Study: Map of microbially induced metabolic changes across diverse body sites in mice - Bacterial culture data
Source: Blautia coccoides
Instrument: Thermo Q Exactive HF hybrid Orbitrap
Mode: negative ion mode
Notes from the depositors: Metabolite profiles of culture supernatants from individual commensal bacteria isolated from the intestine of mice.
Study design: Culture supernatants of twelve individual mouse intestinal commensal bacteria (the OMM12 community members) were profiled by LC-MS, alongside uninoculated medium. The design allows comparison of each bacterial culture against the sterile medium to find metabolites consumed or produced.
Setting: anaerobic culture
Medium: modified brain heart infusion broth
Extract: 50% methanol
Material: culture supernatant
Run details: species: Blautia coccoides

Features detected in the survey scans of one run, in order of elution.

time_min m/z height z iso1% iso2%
8.23 317.019 1.3e4 - - -
8.23 145.941 1.0e4 - - -
8.23 229.936 1.0e4 - - -
8.24 308.124 7.3e4 - - -
8.24 146.923 4.6e4 - - -
8.24 412.218 4.1e4 1 21 -
8.24 173.056 2.8e4 - - -
8.24 498.255 1.8e4 - - -
8.24 642.321 1.6e4 - - -
8.24 419.213 1.1e4 - - -
8.26 318.165 9.8e4 - - -
8.26 388.171 4.5e4 - - -
8.26 502.773 2.0e4 - - -
8.26 360.176 2.0e4 - - -
8.26 372.187 2.0e4 - - -
8.26 257.074 1.7e4 - - -
8.26 740.321 1.5e4 1 35 -
8.26 224.077 1.4e4 - - -
8.26 417.197 1.3e4 - - -
8.27 132.867 9.1e4 - - -
8.27 134.865 3.8e4 - - -
8.27 477.281 3.2e4 - - -
8.27 171.077 2.7e4 - - -
8.27 420.197 2.0e4 - - -
8.27 358.172 1.2e4 - - -
8.28 230.113 8.3e4 - - -
8.28 323.027 6.6e4 - - -
8.28 332.145 5.4e4 - - -
8.28 569.292 4.5e4 - - -
8.28 331.161 4.5e4 - - -
8.28 484.239 3.5e4 1 19 -
8.28 300.119 2.3e4 - - -
8.28 510.216 1.6e4 - - -
8.28 167.996 1.6e4 - - -
8.28 144.943 1.5e4 - - -
8.28 663.299 1.3e4 - - -
8.29 511.265 3.9e4 - - -
8.29 296.064 1.8e4 - - -
8.29 573.265 1.8e4 1 33 -
8.29 517.213 1.5e4 - - -
8.29 112.963 1.5e4 - - -
8.31 380.229 4.2e4 - - -
8.31 406.181 4.0e4 1 17 -
8.31 318.129 2.1e4 - - -
8.31 399.271 1.4e4 - - -
8.31 187.006 1.0e4 - - -
8.32 245.970 9.8e4 - - -
8.32 346.160 7.5e4 - - -
8.32 301.150 6.9e4 - - -
8.32 236.014 4.9e4 - - -
8.32 560.255 4.1e4 - - -
8.32 147.042 4.1e4 - - -
8.32 514.250 3.8e4 - - -
8.32 165.019 3.5e4 - - -
8.32 171.910 2.5e4 - - -
8.32 309.108 2.0e4 - - -
8.32 431.151 2.0e4 - - -
8.32 405.197 1.7e4 - - -
8.32 566.256 1.6e4 - - -
8.32 361.171 1.6e4 - - -
8.32 407.165 1.5e4 - - -
8.32 230.006 1.5e4 - - -
8.32 359.192 1.3e4 - - -
8.32 129.019 1.2e4 - - -
8.32 340.197 1.1e4 - - -
8.32 456.244 1.0e4 - - -
8.33 290.134 9.6e4 - - -
8.33 685.316 9.4e4 2 74 -
8.33 245.042 5.6e4 - - -
8.33 373.171 5.5e4 - - -
8.33 463.148 4.4e4 - - -
8.33 502.213 3.5e4 - - -
8.33 371.192 2.9e4 - - -
8.33 188.103 2.6e4 - - -
8.33 501.229 2.5e4 - - -
8.33 244.986 2.3e4 - - -
8.33 489.200 1.7e4 - - -
8.33 500.234 1.6e4 - - -
8.33 458.224 1.3e4 - - -
8.33 405.249 1.1e4 - - -
8.33 445.192 1.1e4 - - -
8.33 335.145 1.1e4 - - -
8.34 475.202 9.2e4 - - -
8.34 202.082 3.4e4 - - -
8.34 716.344 3.4e4 - - -
8.34 213.048 3.1e4 - - -
8.34 287.135 3.0e4 - - -
8.34 229.082 2.5e4 - - -
8.34 365.155 1.3e4 - - -
8.34 101.072 1.3e4 - - -
8.34 272.124 1.1e4 - - -
8.36 371.265 6.5e4 1 26 -
8.36 428.213 5.6e4 - - -
8.36 604.245 5.5e4 - - -
8.36 431.176 3.1e4 - - -
8.36 413.164 2.1e4 - - -
8.36 336.130 1.3e4 - - -
8.36 444.208 1.2e4 - - -
8.36 457.192 1.0e4 - - -
8.37 613.264 3.8e4 - - -
